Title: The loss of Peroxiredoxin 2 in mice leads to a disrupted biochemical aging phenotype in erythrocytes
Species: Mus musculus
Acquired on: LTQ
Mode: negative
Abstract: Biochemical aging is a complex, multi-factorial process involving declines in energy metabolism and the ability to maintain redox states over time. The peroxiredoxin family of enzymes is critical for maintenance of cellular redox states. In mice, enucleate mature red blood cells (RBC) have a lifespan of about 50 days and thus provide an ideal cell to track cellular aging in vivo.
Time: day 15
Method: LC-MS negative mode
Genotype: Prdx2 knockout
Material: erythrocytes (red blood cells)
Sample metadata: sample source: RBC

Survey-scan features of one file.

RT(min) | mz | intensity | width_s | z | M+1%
1.89 | 233.8 | 2.1e4 | 2 | 1 | 13
1.89 | 345.0 | 1.6e4 | 2 | 1 | 18
1.90 | 171.3 | 4.6e4 | 3 | - | -
2.15 | 208.2 | 1.7e6 | 2 | 1 | 13
2.15 | 417.0 | 2.1e5 | 2 | 1 | 34
2.15 | 416.3 | 8.3e4 | 2 | - | -
2.15 | 253.9 | 5.3e4 | 2 | - | -
2.15 | 625.7 | 3.9e4 | 2 | 1 | 39
2.15 | 624.7 | 2.1e4 | 2 | - | -
2.23 | 359.1 | 1.6e4 | 2 | 1 | 24
2.55 | 115.2 | 3.2e4 | 3 | - | -
2.65 | 122.9 | 1.2e5 | 235 | - | -
2.87 | 213.1 | 2.8e4 | 3 | - | -
2.87 | 274.8 | 1.8e4 | 2 | 1 | 6
2.89 | 261.0 | 1.5e4 | 3 | - | -
2.89 | 106.4 | 1.5e4 | 3 | - | -
2.89 | 198.1 | 2.5e6 | 2 | 1 | 10
2.89 | 200.1 | 7.7e5 | 2 | 1 | 10
2.89 | 396.8 | 1.1e5 | 2 | 1 | 41
2.89 | 259.6 | 9.4e4 | 2 | - | -
2.89 | 398.8 | 8.6e4 | 2 | 1 | 18
2.89 | 261.7 | 3.6e4 | 2 | 1 | 8
2.89 | 243.7 | 3.1e4 | 3 | 1 | 19
2.89 | 396.2 | 2.7e4 | 2 | - | -
2.89 | 258.6 | 1.7e4 | 2 | - | -
2.89 | 245.9 | 1.6e4 | 2 | 1 | 15
2.89 | 234.0 | 1.2e4 | 2 | 1 | 11
3.10 | 226.1 | 2.0e4 | 2 | - | -
3.13 | 242.0 | 3.9e5 | 2 | 1 | 14
3.13 | 244.0 | 3.7e5 | 2 | 1 | 11
3.13 | 486.7 | 3.3e4 | 2 | 1 | 23
3.13 | 484.6 | 2.2e4 | 2 | - | -
3.13 | 303.6 | 1.5e4 | 2 | - | -
3.13 | 488.7 | 1.5e4 | 2 | 1 | 27
3.13 | 305.7 | 1.3e4 | 2 | - | -
3.16 | 462.2 | 2.5e4 | 2 | 1 | 23
3.21 | 462.1 | 1.7e4 | 2 | 1 | 23
3.37 | 252.0 | 1.8e4 | 2 | 1 | 26
3.45 | 432.1 | 1.3e4 | 2 | 1 | 24
3.67 | 143.2 | 2.4e4 | 4 | - | -
3.72 | 106.5 | 2.1e4 | 7 | - | -
3.82 | 106.5 | 2.3e4 | 4 | - | -
3.82 | 281.2 | 1.4e4 | 2 | 1 | 19
3.96 | 150.1 | 1.4e4 | 3 | - | -
4.06 | 158.3 | 3.4e6 | 2 | 1 | 8
4.06 | 204.1 | 2.1e4 | 2 | - | -
4.06 | 317.5 | 2.0e4 | 5 | - | -
4.06 | 219.2 | 1.3e4 | 3 | - | -
4.06 | 157.4 | 5.9e5 | 3 | - | -
4.06 | 156.5 | 5.0e4 | 2 | - | -
4.06 | 219.8 | 1.8e4 | 2 | - | -
4.10 | 106.5 | 2.5e4 | 17 | - | -
4.12 | 143.2 | 4.0e4 | 2 | 1 | 19
4.12 | 604.1 | 1.6e4 | 4 | 1 | 31
4.38 | 229.0 | 2.9e4 | 3 | - | -
4.38 | 512.2 | 1.9e4 | 2 | 1 | 29
4.47 | 106.5 | 2.9e4 | 18 | - | -
4.61 | 157.2 | 7.0e4 | 3 | - | -
4.61 | 211.1 | 1.7e4 | 3 | - | -
4.66 | 293.1 | 2.3e5 | 2 | 1 | 18
4.67 | 106.1 | 1.6e4 | 3 | - | -
4.69 | 243.2 | 2.6e5 | 2 | 1 | 15
4.75 | 305.1 | 3.7e4 | 2 | 1 | 19
4.80 | 145.0 | 5.3e4 | 129 | - | -
4.80 | 424.8 | 4.5e4 | 2 | 1 | 10
4.80 | 362.8 | 2.2e4 | 2 | - | -
4.81 | 311.1 | 1.4e4 | 2 | - | -
4.84 | 299.2 | 1.9e4 | 2 | 1 | 20
4.85 | 313.2 | 5.3e4 | 2 | 1 | 27
4.87 | 345.5 | 1.3e4 | 2 | 1 | 20
4.92 | 250.7 | 2.0e4 | 4 | - | -
4.93 | 190.3 | 6.2e6 | 2 | 1 | 10
4.93 | 189.6 | 1.8e6 | 2 | - | -
4.93 | 381.1 | 4.0e4 | 2 | 1 | 25
4.93 | 236.1 | 3.7e4 | 2 | 1 | 15
4.93 | 380.1 | 1.5e4 | 2 | - | -
4.93 | 251.9 | 1.3e4 | 2 | - | -
4.94 | 188.5 | 1.5e5 | 2 | - | -
4.94 | 257.2 | 1.8e4 | 2 | 1 | 14
4.94 | 187.3 | 1.5e4 | 3 | - | -
4.95 | 106.1 | 2.1e4 | 6 | - | -
4.96 | 297.2 | 9.1e4 | 2 | 1 | 18
4.96 | 171.2 | 4.4e4 | 3 | - | -
5.00 | 645.1 | 2.1e4 | 2 | 1 | 43
5.01 | 339.3 | 1.2e4 | 2 | - | -
5.02 | 474.7 | 4.5e4 | 2 | 1 | 12
5.02 | 277.1 | 2.9e4 | 2 | - | -
5.02 | 412.9 | 2.8e4 | 2 | 1 | 9
5.05 | 257.2 | 1.9e4 | 2 | 1 | 18
5.06 | 407.4 | 1.8e4 | 2 | 1 | 25
5.06 | 211.2 | 2.0e4 | 2 | - | -
5.06 | 447.2 | 1.9e4 | 2 | 1 | 23
5.07 | 271.2 | 4.1e4 | 2 | 1 | 21
5.07 | 279.2 | 2.6e4 | 2 | 1 | 17
5.07 | 291.9 | 2.4e4 | 2 | - | -
5.07 | 316.3 | 1.6e4 | 4 | - | -
5.08 | 299.2 | 1.5e4 | 2 | 1 | 25
5.09 | 339.2 | 4.0e4 | 2 | 1 | 32
5.09 | 266.4 | 1.2e4 | 2 | - | -
5.10 | 330.7 | 1.5e4 | 2 | - | -
5.11 | 341.2 | 3.9e4 | 2 | 1 | 23
5.11 | 377.8 | 2.3e4 | 3 | 1 | 33
5.11 | 277.2 | 2.9e5 | 2 | 1 | 21
5.11 | 338.8 | 1.3e5 | 2 | 1 | 17
5.13 | 149.2 | 3.1e4 | 2 | - | -
5.13 | 353.3 | 1.5e4 | 2 | - | -
5.14 | 249.2 | 2.3e5 | 2 | 1 | 14
5.14 | 310.9 | 1.9e5 | 2 | 1 | 15
5.14 | 310.2 | 2.8e4 | 2 | - | -
5.14 | 194.2 | 2.8e4 | 2 | 1 | 24
5.15 | 742.2 | 2.4e4 | 2 | 1 | 38
5.16 | 325.2 | 1.8e4 | 2 | - | -
5.16 | 362.9 | 1.5e4 | 2 | - | -
5.17 | 317.2 | 1.9e5 | 1 | - | -
5.17 | 367.2 | 4.9e4 | 3 | 1 | 21
5.17 | 266.4 | 1.4e4 | 2 | - | -
5.18 | 290.2 | 2.0e4 | 1 | - | -
5.19 | 402.2 | 3.1e4 | 2 | - | -
5.19 | 305.2 | 1.2e4 | 2 | 1 | 27
5.20 | 463.7 | 3.1e4 | 3 | 1 | 21
5.20 | 241.2 | 1.6e4 | 2 | - | -
5.21 | 381.3 | 1.9e5 | 3 | 1 | 22
5.21 | 222.4 | 2.7e4 | 2 | - | -
5.21 | 398.2 | 2.0e4 | 2 | - | -
5.21 | 404.3 | 1.5e4 | 2 | - | -
5.21 | 399.2 | 1.4e4 | 2 | - | -
5.22 | 199.2 | 3.0e5 | 2 | 1 | 14
5.22 | 330.6 | 2.7e4 | 8 | - | -
5.22 | 367.3 | 1.4e4 | 2 | - | -
5.23 | 478.0 | 2.5e4 | 3 | 1 | 33
5.23 | 235.2 | 1.3e4 | 2 | - | -
5.24 | 646.1 | 6.1e4 | 2 | 1 | 30
5.24 | 295.3 | 1.8e4 | 5 | - | -
5.25 | 455.6 | 6.9e4 | 2 | - | -
5.25 | 269.3 | 3.1e4 | 4 | 1 | 28
5.25 | 473.6 | 1.5e4 | 2 | - | -
5.25 | 289.1 | 1.3e4 | 2 | - | -
5.25 | 456.5 | 4.2e5 | 2 | 1 | 17
5.25 | 412.8 | 8.1e4 | 2 | 1 | 28
5.25 | 395.3 | 2.9e4 | 3 | 1 | 37
5.25 | 474.3 | 2.2e4 | 2 | - | -
5.25 | 444.3 | 1.8e4 | 2 | - | -
5.26 | 265.2 | 3.2e4 | 2 | 1 | 21
5.26 | 397.3 | 2.2e4 | 3 | - | -
5.26 | 357.0 | 2.2e4 | 3 | - | -
5.26 | 359.1 | 1.9e4 | 4 | - | -
5.26 | 429.4 | 1.4e4 | 4 | - | -
5.27 | 297.3 | 6.8e4 | 4 | 1 | 18
5.27 | 250.4 | 2.6e4 | 3 | - | -
5.27 | 225.2 | 3.5e4 | 3 | - | -
5.27 | 854.3 | 3.2e4 | 8 | - | -
5.27 | 358.7 | 2.4e4 | 5 | - | -
5.27 | 238.4 | 1.7e4 | 2 | - | -
5.27 | 296.4 | 1.5e4 | 3 | - | -
5.27 | 339.3 | 1.4e4 | 4 | - | -
5.28 | 532.2 | 1.8e4 | 2 | 1 | 28
5.29 | 213.2 | 4.6e7 | 2 | 1 | 12
5.29 | 426.9 | 4.2e6 | 2 | 1 | 23
5.29 | 426.1 | 6.7e5 | 2 | - | -
5.29 | 258.9 | 2.7e5 | 2 | 1 | 21
5.29 | 274.1 | 5.8e4 | 2 | - | -
5.29 | 272.9 | 5.6e4 | 2 | - | -
5.29 | 310.3 | 3.7e4 | 3 | - | -
5.29 | 328.4 | 3.3e4 | 2 | - | -
5.29 | 406.7 | 2.9e4 | 2 | 1 | 38
5.29 | 198.3 | 2.3e4 | 2 | - | -
5.29 | 773.5 | 1.8e4 | 3 | - | -
5.29 | 759.4 | 1.7e4 | 2 | - | -
5.29 | 155.3 | 1.7e4 | 2 | - | -
5.29 | 857.5 | 1.7e4 | 2 | 1 | 49
5.29 | 499.5 | 1.6e4 | 2 | 1 | 19
5.29 | 621.0 | 1.6e4 | 2 | 1 | 61
5.29 | 376.3 | 1.5e4 | 2 | - | -
5.29 | 400.2 | 1.5e4 | 3 | - | -
5.29 | 357.3 | 1.5e4 | 6 | - | -
5.29 | 817.8 | 1.4e4 | 3 | - | -
5.29 | 818.2 | 1.4e4 | 6 | 1 | 71
5.29 | 425.2 | 2.6e4 | 3 | - | -
5.29 | 450.3 | 2.1e4 | 2 | - | -
5.29 | 855.4 | 1.8e4 | 6 | - | -
5.29 | 496.7 | 1.4e4 | 3 | - | -
5.29 | 384.4 | 1.4e4 | 5 | - | -
5.29 | 141.1 | 1.3e4 | 2 | - | -
5.29 | 875.6 | 1.3e4 | 3 | - | -
5.29 | 147.2 | 1.3e4 | 2 | - | -
5.29 | 402.3 | 1.3e4 | 2 | - | -
5.29 | 363.2 | 1.2e4 | 2 | - | -
5.29 | 492.9 | 1.2e4 | 2 | - | -
5.30 | 299.3 | 9.8e4 | 2 | - | -
5.30 | 338.8 | 7.6e4 | 2 | - | -
5.30 | 277.2 | 6.9e4 | 3 | 1 | 21
5.30 | 275.0 | 2.4e4 | 3 | - | -
5.30 | 382.5 | 1.8e4 | 2 | - | -
5.30 | 447.4 | 1.6e4 | 4 | - | -
5.30 | 485.3 | 1.4e4 | 4 | - | -
5.31 | 359.2 | 2.9e4 | 2 | 1 | 30
5.31 | 460.5 | 2.4e4 | 2 | 1 | 37
5.32 | 385.2 | 1.5e5 | 2 | 1 | 31
5.32 | 409.3 | 3.9e4 | 2 | - | -
5.32 | 383.1 | 2.3e4 | 3 | - | -
